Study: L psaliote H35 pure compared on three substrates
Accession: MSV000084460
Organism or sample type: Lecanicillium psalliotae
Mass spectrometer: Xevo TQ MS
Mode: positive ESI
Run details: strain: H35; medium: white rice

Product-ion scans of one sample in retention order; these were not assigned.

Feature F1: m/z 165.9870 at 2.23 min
67.9079 31
86.8974 37
94.9497 32
96.9622 100
119.1613 30
123.0998 26
124.9591 90
128.9479 37
129.0000 25
137.0265 32
138.0552 96
141.0484 27
153.1340 42

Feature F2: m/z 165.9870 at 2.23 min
94.9479 10
94.9648 11
95.0457 22
96.9627 66
98.9585 11
108.9597 46
108.9664 10
109.9384 13
114.9734 14
124.0737 11
124.9571 41
125.9619 10
128.9501 69
136.0371 10
138.0587 100
139.1031 10
148.0779 20
150.0219 24

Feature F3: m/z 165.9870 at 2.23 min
85.9281 24
88.9679 32
94.9730 30
96.0784 21
96.9613 75
110.9578 27
113.9631 27
121.9702 43
124.0442 45
125.9551 100
128.9504 48
129.9541 28
130.0018 27
133.0099 21
137.9934 25
138.0498 45
148.0354 25
150.0584 35

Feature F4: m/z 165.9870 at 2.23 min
83.9321 18
84.9626 13
87.9265 21
96.9610 100
96.9871 17
123.0716 55
124.9540 26
125.9668 17
126.0754 21
127.0414 16
128.9475 93
129.0062 17
138.0535 30
139.0600 17
148.0436 28
148.0905 17
149.0522 65
149.0683 16

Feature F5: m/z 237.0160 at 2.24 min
134.0593 17
152.0735 38
166.9555 16
176.9560 20
177.0567 32
178.0672 54
178.0782 39
179.0703 19
182.0403 15
183.9355 15
194.9527 100
195.0122 26
195.9348 18
197.0388 29
199.0188 23
203.0823 19
206.0709 24
217.0465 17

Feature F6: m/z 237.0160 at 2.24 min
134.0579 15
137.0737 13
142.9059 21
150.9664 15
176.9578 25
177.0827 14
178.0723 100
183.9382 13
194.9493 53
194.9660 40
194.9784 13
195.0215 21
196.0111 15
197.0373 23
199.9346 17
200.0494 27
206.0672 55
213.1075 15

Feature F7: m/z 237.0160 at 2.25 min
132.9673 12
148.0345 12
149.0448 12
150.9550 20
152.0631 12
152.0736 25
165.0162 12
176.9562 42
178.0714 100
183.9353 15
184.0444 18
194.9587 49
195.9308 14
196.9980 14
197.0429 15
198.0408 25
199.0244 37
206.0665 18

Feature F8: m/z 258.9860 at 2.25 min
99.0177 20
126.0535 20
133.0026 89
134.0051 25
169.8482 19
174.9850 39
176.9594 36
178.9304 19
193.0066 20
196.9804 23
202.0268 23
203.0328 62
218.9926 20
223.0240 31
223.0962 21
241.0260 100
243.0324 28
244.1436 35

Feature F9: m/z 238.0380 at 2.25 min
142.9076 7
149.0464 7
154.0429 12
178.0731 100
179.0270 10
179.0721 14
183.9297 20
195.9715 8
196.0191 21
196.0519 11
197.0030 6
197.0189 6
197.0374 21
197.0868 10
199.0234 14
199.0795 7
206.0677 32
208.0687 6

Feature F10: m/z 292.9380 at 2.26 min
111.9601 10
116.9756 12
133.9262 8
160.9488 8
160.9627 16
161.9198 21
176.9471 15
189.9087 9
193.0037 7
204.9517 100
205.0189 7
205.9089 7
208.0047 7
222.0060 8
222.9627 12
233.9055 17
237.0320 8
250.9533 21

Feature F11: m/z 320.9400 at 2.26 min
160.9128 21
161.9193 78
176.9549 15
188.8950 11
189.9133 31
205.0274 33
205.9121 16
218.9201 15
222.0258 15
230.9965 12
232.9253 20
233.9020 100
233.9135 38
239.0569 19
251.9165 18
262.8675 20
275.0005 11
289.0048 18

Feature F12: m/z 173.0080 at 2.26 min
63.0037 14
72.9873 17
78.9978 51
106.9917 81
109.0211 23
112.9606 15
116.9764 100
117.9832 11
130.0628 29
131.0246 18
133.0461 22
133.9730 15
135.0406 55
145.0699 26
145.0823 16
146.0828 11
158.0034 83
158.0601 19

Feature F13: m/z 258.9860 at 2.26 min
105.0384 22
133.0027 100
136.9325 24
155.0313 13
160.0950 42
173.9656 15
176.9252 12
193.0079 17
198.0182 9
199.0225 10
199.0981 9
222.1138 10
223.0934 12
223.1072 14
241.0260 10
241.1070 26
243.0769 20
243.1189 10

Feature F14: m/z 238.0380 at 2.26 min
149.0480 5
154.0517 6
156.0129 12
165.9203 11
178.0726 100
179.0593 10
179.0719 21
180.9718 5
183.9306 13
194.0045 7
195.9247 8
197.0401 7
198.0312 10
199.0175 8
199.9268 9
200.0020 7
201.0070 5
206.0652 49

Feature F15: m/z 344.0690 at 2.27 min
93.0673 62
158.9973 36
177.0965 35
220.0877 34
223.8838 33
223.9745 100
232.9118 38
245.9282 42
256.9189 36
262.8861 94
267.0181 33
271.9803 75
279.1604 54
284.9276 35
289.0850 33
301.0543 61
325.0315 37
327.0751 98

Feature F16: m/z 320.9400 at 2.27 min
133.9249 36
161.9179 100
189.9090 36
189.9209 24
201.8653 29
204.9479 28
213.0161 26
225.9845 18
232.9319 22
233.8949 28
233.9071 65
242.0141 44
243.0287 19
266.0368 22
267.0014 20
283.1090 18
284.1105 32
290.0828 18

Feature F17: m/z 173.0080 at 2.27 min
72.9850 28
78.9970 14
89.9433 13
105.0685 16
106.9914 100
112.0263 17
114.0097 15
116.9729 62
116.9836 15
130.0076 14
130.0655 21
130.9664 27
133.0732 12
135.0444 50
145.0711 13
146.0631 15
158.0007 54
158.0612 39

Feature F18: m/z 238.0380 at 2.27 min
127.0403 14
142.9058 14
149.0418 8
151.0584 8
157.0169 6
159.0229 11
178.0724 100
179.0726 18
183.9287 25
192.0956 12
196.0504 13
197.0360 21
197.9336 8
198.0406 23
199.0478 9
199.9277 9
206.0643 30
210.0880 9

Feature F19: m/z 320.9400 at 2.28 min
136.0720 15
137.0852 10
161.0486 18
161.9211 100
170.0059 10
170.8661 10
173.9637 11
189.9146 33
201.8648 23
210.0423 12
233.9042 45
237.8747 10
247.0200 11
257.9524 12
263.0890 15
274.0421 12
283.0518 18
305.0945 20

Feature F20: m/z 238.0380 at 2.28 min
120.0341 47
149.0363 26
156.0342 29
159.9705 25
160.9630 37
165.9245 31
171.9644 27
178.0724 100
183.9307 92
197.0374 97
197.9952 26
198.0315 70
198.0434 25
199.0134 34
199.0559 26
201.0788 37
206.0674 72
220.0659 23

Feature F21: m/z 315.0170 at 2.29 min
155.0768 57
165.0601 42
170.0332 76
188.9152 60
211.9409 35
234.9125 68
247.0154 37
248.0514 39
251.0663 39
254.9181 44
259.0044 100
276.0041 39
277.0023 36
277.1140 39
297.0732 97
298.1548 44
299.1913 45
312.7174 42

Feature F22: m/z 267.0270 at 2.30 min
81.9536 4
111.0360 7
142.0452 11
180.9732 7
183.0704 15
184.9559 4
203.0769 30
204.0838 6
210.9384 5
211.0652 81
212.0686 10
225.0318 6
225.0731 8
226.0320 20
229.0767 100
247.0797 14
247.0948 5
252.0927 21

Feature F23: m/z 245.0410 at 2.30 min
125.0723 5
136.0651 3
144.9169 9
154.1904 3
160.9128 3
181.0960 100
182.0983 6
182.1089 5
187.9060 4
188.9089 18
202.1162 3
204.0275 3
206.9156 22
207.0168 3
213.0320 4
216.0634 5
218.0851 4
229.0655 5

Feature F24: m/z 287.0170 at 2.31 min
137.9682 38
183.0715 31
188.0536 18
188.9058 30
205.9848 19
206.9127 100
225.1087 23
231.0354 18
245.1315 20
252.0917 44
253.0760 39
253.0875 96
258.1064 20
265.0161 17
268.0910 79
270.0959 24
271.0969 72
271.1214 26

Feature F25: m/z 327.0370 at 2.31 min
166.0225 4
170.0379 5
195.0559 6
198.9977 5
211.0658 11
222.0080 5
239.0593 40
241.0766 11
245.0030 4
257.0715 12
267.0532 6
285.0675 100
286.0667 21
291.0553 56
292.0579 4
309.0485 5
309.0685 4
313.0804 4

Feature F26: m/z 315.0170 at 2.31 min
182.8770 30
183.0246 29
201.0300 29
206.9198 27
227.2052 32
237.0754 51
268.0891 26
273.1241 29
275.0140 29
276.0096 27
276.0255 100
277.0243 58
283.0696 28
286.1000 26
296.1161 46
297.1012 28
298.0891 34
299.1613 23

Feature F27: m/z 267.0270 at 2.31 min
114.9721 3
142.0445 10
160.0562 3
183.0695 15
183.0826 2
201.0833 12
203.0795 3
204.9504 3
211.0652 73
212.0644 3
225.0329 2
227.0499 2
229.0761 100
230.0768 5
247.0869 12
248.0186 4
252.0918 15
253.0728 3

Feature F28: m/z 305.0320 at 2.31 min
131.0299 4
217.8579 7
217.9277 8
217.9638 5
222.0105 6
223.0352 8
223.0462 6
223.0730 7
241.1490 6
242.0083 4
263.0438 5
263.9434 4
264.0645 5
269.0457 4
286.0667 5
287.0648 100
288.0687 14
289.0634 6

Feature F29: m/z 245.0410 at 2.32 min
125.0715 12
144.9183 27
162.9823 32
169.0454 17
179.0024 17
181.0916 40
181.1025 34
182.0965 13
187.0098 11
188.0499 12
188.9055 100
188.9887 10
203.0078 10
206.9187 53
207.0029 16
209.0735 13
221.1407 14
226.0474 15

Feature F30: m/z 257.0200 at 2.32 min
114.0125 23
140.9492 22
155.0251 20
156.0057 28
156.0342 18
156.9536 27
160.9097 36
168.0313 17
183.0763 16
194.9383 36
199.0188 100
211.0689 23
215.0494 55
216.0493 33
217.0379 21
217.9997 17
239.0507 32
241.0751 22

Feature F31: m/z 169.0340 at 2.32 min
70.0666 40
78.9965 23
86.0192 22
88.9703 7
88.9834 35
96.0823 4
96.9604 21
98.0582 5
102.0115 7
124.0776 7
125.1108 5
128.9508 10
130.0086 100
130.0325 9
130.9621 4
131.0149 4
141.1013 11
152.0668 9

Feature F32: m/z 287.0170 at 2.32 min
160.0023 20
162.9902 30
188.9056 100
200.9138 25
205.9044 18
206.9138 61
210.0843 27
220.9213 20
224.9990 20
225.0843 21
227.0439 19
228.0968 22
229.9076 27
253.0880 57
256.0804 33
268.9761 25
270.0761 20
270.1012 23

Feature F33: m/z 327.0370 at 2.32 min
177.1367 17
228.0852 9
239.0642 36
240.0653 12
241.0841 21
246.8584 14
257.0769 10
267.0584 9
271.1472 9
283.0952 9
285.0634 100
286.0697 26
287.9955 8
291.0283 11
291.0508 42
291.0643 20
309.0599 9
310.1318 14

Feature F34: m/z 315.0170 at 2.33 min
102.0971 100
155.0718 49
155.9760 73
172.0084 41
184.0173 54
201.9480 48
203.8773 48
213.1399 53
216.9469 85
231.9442 42
236.0133 44
239.0511 43
239.0664 55
249.0963 73
253.0481 47
258.8711 66
277.0268 53
300.0938 44

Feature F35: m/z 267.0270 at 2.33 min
142.0452 10
152.0801 25
156.0278 12
182.0333 15
182.8993 12
183.0672 27
184.0135 13
184.9230 10
201.0897 18
202.0290 24
210.0908 10
211.0660 79
225.0225 12
227.0277 11
227.0423 12
228.0408 57
229.0763 100
252.0891 14

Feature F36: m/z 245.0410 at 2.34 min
95.0842 9
141.0112 11
141.0692 37
158.0558 9
162.0121 8
185.1008 11
187.9169 8
188.9070 100
201.1090 9
202.0647 10
205.1201 11
206.9164 85
207.0827 9
226.0352 10
227.0284 21
227.0531 9
229.0978 59
230.1113 8

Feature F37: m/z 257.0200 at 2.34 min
133.0050 100
140.9569 31
160.9141 42
165.0571 28
168.9437 27
169.0136 25
170.9871 36
178.9432 27
188.0919 38
189.0303 33
197.0370 40
197.0494 37
198.0695 43
216.0473 35
222.0936 23
223.0534 27
239.0538 30
241.0225 34

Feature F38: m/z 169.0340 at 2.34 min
60.9849 3
70.0669 14
78.9993 36
86.0180 19
88.9819 30
89.9386 2
89.9859 3
96.9619 21
102.0134 7
103.9907 2
122.0689 2
126.0510 3
128.9482 9
130.0082 100
130.9687 4
145.0607 3
152.0340 5
154.0755 2

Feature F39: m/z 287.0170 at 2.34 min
188.9069 100
188.9182 21
196.0825 36
199.0212 19
206.9169 80
227.0099 17
228.0301 22
228.9332 16
229.0190 16
229.0558 31
240.0598 39
241.0277 20
250.1161 17
250.1662 18
255.0270 54
255.0559 19
268.9751 40
270.9787 24

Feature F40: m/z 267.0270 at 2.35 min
143.0585 16
156.0232 8
183.0117 12
183.0305 8
184.0170 44
202.0276 43
211.0717 8
225.0326 10
225.0693 8
226.0231 8
226.0389 7
226.0663 8
228.0436 100
228.2293 8
229.0036 8
229.0684 10
230.0585 11
248.0395 11

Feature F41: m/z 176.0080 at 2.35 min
55.9291 11
78.9977 9
94.9673 8
96.9618 100
106.9841 26
106.9950 30
107.0523 27
116.9777 49
119.0570 8
130.0654 27
133.0479 13
137.9870 30
147.0431 12
148.0759 74
158.0074 31
158.0558 7
160.0547 15
161.0401 10

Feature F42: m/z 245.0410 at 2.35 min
97.0660 9
144.9190 18
158.9829 7
159.0242 12
185.0791 7
187.0193 15
188.9060 100
201.1013 11
203.0175 8
206.0114 16
206.9136 48
206.9267 15
211.0903 18
218.1406 13
219.1118 8
228.0442 8
229.0972 92
230.1026 7

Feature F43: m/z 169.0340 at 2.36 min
55.9341 3
60.9851 4
70.0655 5
78.9966 19
86.0180 22
88.9827 40
96.9606 21
102.0152 11
112.9558 5
128.0281 3
128.9517 17
129.9572 6
130.0096 100
130.0875 6
131.0117 7
144.0585 5
145.0627 9
148.0149 3

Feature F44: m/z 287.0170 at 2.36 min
144.9171 23
188.9073 100
190.9120 17
200.9181 21
200.9348 22
206.9074 36
206.9223 22
207.9135 24
208.9198 33
223.0702 16
227.0125 38
227.9128 15
230.8922 23
230.9097 23
241.0123 15
246.9371 19
268.9787 19
269.9715 21

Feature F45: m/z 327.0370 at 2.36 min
111.9809 76
114.0984 45
151.1153 44
172.8607 74
201.0702 89
202.8797 73
209.9647 94
213.0510 76
216.9039 54
241.1048 100
244.0008 43
254.8623 49
254.9359 55
268.0370 45
271.1485 47
285.0746 71
287.0212 53
327.0342 92

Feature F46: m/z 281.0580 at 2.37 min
122.0701 45
123.0786 100
124.0805 13
152.9085 19
165.0740 24
165.0824 26
201.0350 17
201.0473 16
201.0686 15
202.0490 40
202.9305 21
206.0101 13
213.8939 16
214.9262 12
241.0369 12
242.9106 14
243.0821 24
262.9820 15

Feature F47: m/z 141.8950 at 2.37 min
60.9864 12
102.0143 100
120.0242 7

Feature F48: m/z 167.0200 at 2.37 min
78.9977 15
86.0185 17
88.9839 25
96.9583 24
96.9669 9
109.9709 5
110.0592 5
124.9581 9
126.9544 6
128.9479 17
128.9577 4
130.0074 100
138.9999 4
148.0415 5
149.0715 15
150.0567 5
151.0395 5
165.0701 11

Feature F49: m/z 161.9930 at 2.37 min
79.0535 51
81.9524 100
95.0522 75
102.0184 60
102.0768 43
107.0510 36
109.0320 45
109.9570 68
121.0647 89
121.1028 45
133.0951 38
135.0379 38
135.0607 36
137.0311 49
144.0406 38
144.0584 89
145.0405 92
148.0329 70

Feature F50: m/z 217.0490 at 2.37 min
92.9007 46
104.9609 28
127.0298 36
133.9260 100
134.9299 30
142.1284 28
142.9925 30
159.0288 36
159.9976 28
173.1060 50
178.0080 47
199.9334 47
201.0325 77
201.0482 69
201.0880 44
201.1208 30
202.0453 70
203.0182 30

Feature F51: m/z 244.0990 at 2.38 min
144.9211 22
164.9025 13
182.0388 19
183.0232 34
184.0145 12
184.9023 21
184.9969 21
188.9067 100
200.0768 15
201.1083 27
203.0814 13
204.9109 24
206.9170 38
215.1879 13
226.0270 17
227.0196 53
229.1003 12
230.0476 15

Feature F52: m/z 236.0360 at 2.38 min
120.0815 11
123.0827 8
153.0105 10
166.9675 10
176.0703 93
176.9567 20
177.0746 12
178.0684 9
192.9822 14
194.9530 100
195.0193 18
195.9364 14
197.0401 13
198.0313 9
199.0117 12
204.0677 14
218.9727 9
221.0644 9

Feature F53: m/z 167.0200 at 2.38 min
78.9993 67
88.9800 18
88.9878 9
94.9686 6
96.9644 53
102.0081 18
104.9666 7
111.9843 9
113.1317 11
117.0384 7
120.0230 8
124.9573 14
126.9558 7
127.9502 6
128.9492 23
130.0072 100
148.0401 12
150.0176 6

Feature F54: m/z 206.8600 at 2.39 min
107.0563 18
120.9576 32
128.9502 22
129.0139 15
134.0552 29
138.9663 36
146.0566 15
150.0615 22
154.0632 40
164.9056 29
164.9806 19
165.0117 39
165.0640 46
166.9596 100
167.0272 19
169.0453 82
188.0836 18
192.0240 15

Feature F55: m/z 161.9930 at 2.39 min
81.9506 9
83.9305 9
103.0057 8
120.0510 17
121.9857 10
129.0439 15
135.0697 7
137.9912 8
145.0175 9
145.0424 100
145.0670 6
145.0781 21
146.0232 15
146.0430 9
146.1170 10
147.0556 18
148.0451 23

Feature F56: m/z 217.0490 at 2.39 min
84.0801 91
103.0006 40
133.9196 62
133.9307 100
137.9865 51
141.0117 88
159.0255 35
161.0579 48
173.0063 38
175.0468 39
178.0128 92
179.0340 64
179.0746 32
198.0418 32
199.0213 50
201.0352 63
201.0484 33
202.0370 49

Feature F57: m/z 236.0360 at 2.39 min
107.0485 6
107.0554 6
131.0507 3
148.0784 5
150.9644 3
176.0715 100
176.9572 4
177.0756 10
177.9207 3
193.9274 6
194.9482 10
194.9669 5
195.9581 3
197.0404 2
198.0735 5
199.0190 4
204.0627 9
218.0752 4

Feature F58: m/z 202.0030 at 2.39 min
106.9869 100
108.9991 42
119.0111 24
121.9789 45
125.0148 25
132.9902 25
152.1684 38
160.0351 38
162.9892 25
164.9806 25
173.0590 49
174.0656 32
175.1136 25
176.0692 45
176.0806 60
177.0717 44
188.0782 90
188.0908 24

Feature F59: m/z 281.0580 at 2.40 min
107.0576 17
172.8633 22
177.9984 15
184.9082 32
201.0458 38
202.0500 42
214.8904 16
222.0347 100
223.0267 74
223.0406 26
239.0308 20
240.0344 44
240.0821 14
241.0279 22
241.8847 19
241.9666 75
241.9828 22
242.9957 16

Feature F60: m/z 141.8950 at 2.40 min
60.9868 25
102.0131 100
102.0722 2
113.0306 3
120.0240 8
